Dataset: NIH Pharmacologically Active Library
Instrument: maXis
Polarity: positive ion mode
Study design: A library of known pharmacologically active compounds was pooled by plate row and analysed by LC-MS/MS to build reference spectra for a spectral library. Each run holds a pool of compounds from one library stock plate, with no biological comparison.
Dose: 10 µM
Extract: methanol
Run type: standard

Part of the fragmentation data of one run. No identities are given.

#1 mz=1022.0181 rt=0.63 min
MZ = 101.003; 229.069; 318.086; 366.411; 439.684; 657.403; 829.968; 882.591; 887.826; 888.834; 929.467; 943.024; 944.004; 944.981; 945.079; 1001.940
Int. = 27; 15; 17; 13; 12; 12; 20; 17; 13; 18; 19; 9; 100; 12; 8; 16

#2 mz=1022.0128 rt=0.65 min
MZ = 103.060; 107.975; 200.864; 327.152; 339.107; 351.239; 407.873; 479.716; 607.791; 612.797; 615.816; 623.704; 642.636; 657.408; 705.688; 781.164; 788.681; 819.661; 820.533; 837.254; 843.619; 921.909; 942.485; 943.962; 944.008; 945.007; 945.966; 983.958
Int. = 31; 32; 22; 26; 32; 28; 24; 18; 30; 28; 19; 14; 22; 7; 7; 24; 16; 17; 14; 20; 22; 18; 16; 100; 43; 26; 18; 21

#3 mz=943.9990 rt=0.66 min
MZ = 234.069; 337.346; 396.481; 459.560; 477.912; 513.988; 522.811; 529.128; 566.930; 590.066; 603.769; 606.737; 638.243; 644.655; 686.688; 697.006; 703.876; 711.675; 718.638; 754.629; 765.538; 782.599; 804.686; 829.021; 928.386; 943.997
Int. = 34; 16; 40; 7; 23; 15; 27; 33; 8; 23; 20; 13; 40; 24; 27; 23; 21; 26; 18; 20; 33; 15; 14; 20; 12; 100

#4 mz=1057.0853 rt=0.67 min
MZ = 107.967; 114.101; 136.074; 333.221; 563.150; 597.817; 603.131; 680.687; 718.744; 729.005; 738.050; 765.400; 787.524; 799.618; 822.883; 828.563; 923.795; 929.090; 943.995; 944.996; 945.586; 946.486; 1035.967
Int. = 22; 28; 72; 28; 44; 29; 4; 21; 10; 25; 22; 26; 21; 23; 20; 24; 10; 29; 100; 36; 11; 21; 13

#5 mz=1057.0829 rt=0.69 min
MZ = 96.952; 136.072; 140.070; 241.076; 284.141; 506.327; 623.645; 629.858; 636.841; 750.719; 772.587; 816.558; 870.985; 878.650; 880.001; 883.459; 913.569; 920.652; 921.969; 928.896; 943.998; 944.968; 945.022; 945.824; 945.990; 947.098; 970.685; 1002.626
Int. = 40; 61; 19; 30; 58; 41; 19; 37; 28; 28; 40; 18; 39; 20; 36; 24; 30; 20; 19; 18; 100; 19; 44; 13; 25; 14; 30; 23

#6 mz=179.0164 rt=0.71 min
MZ = 101.001; 131.979; 142.983; 177.050
Int. = 100; 31; 10; 36

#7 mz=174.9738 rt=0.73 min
MZ = 89.104; 104.968; 105.093; 116.989; 120.938; 120.955; 138.930; 138.951; 139.953; 148.941; 154.952; 156.961; 160.093
Int. = 21; 21; 11; 29; 19; 19; 15; 100; 17; 23; 25; 14; 14

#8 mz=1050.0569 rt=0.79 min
MZ = 129.054; 130.054; 133.990; 265.229; 318.093; 483.875; 677.995; 743.549; 837.957; 879.984; 888.964; 902.994; 944.014; 976.200; 1005.957; 1006.998; 1014.472
Int. = 100; 54; 58; 5; 10; 27; 30; 45; 29; 36; 16; 34; 17; 39; 20; 38; 36

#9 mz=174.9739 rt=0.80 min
MZ = 94.027; 97.996; 115.066; 120.950; 122.956; 138.952; 156.963; 157.960; 174.970
Int. = 47; 43; 55; 40; 53; 83; 100; 56; 39

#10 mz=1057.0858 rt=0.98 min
MZ = 136.071; 149.985; 599.644; 632.995; 638.746; 671.702; 695.410; 746.244; 756.183; 790.068; 824.415; 829.240; 860.176; 884.921; 888.860; 902.343; 904.467; 911.045; 942.638; 943.916; 943.989; 944.191; 945.004; 946.007; 1039.957; 1040.078
Int. = 30; 37; 22; 18; 20; 20; 38; 14; 23; 13; 34; 30; 21; 16; 9; 31; 25; 22; 34; 30; 100; 34; 28; 35; 21; 11

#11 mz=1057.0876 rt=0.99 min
MZ = 132.112; 136.070; 194.905; 346.907; 558.700; 572.360; 598.655; 626.830; 679.810; 689.957; 698.979; 708.234; 716.985; 788.838; 798.741; 800.807; 814.842; 837.203; 844.163; 870.463; 943.993; 944.094; 944.966; 945.009; 950.287; 953.007; 1037.974
Int. = 10; 52; 3; 24; 18; 31; 24; 26; 18; 16; 18; 26; 29; 18; 13; 6; 19; 11; 6; 16; 100; 21; 30; 17; 18; 16; 12

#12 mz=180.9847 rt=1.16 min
MZ = 101.003; 102.995; 150.913; 152.989
Int. = 100; 27; 37; 25
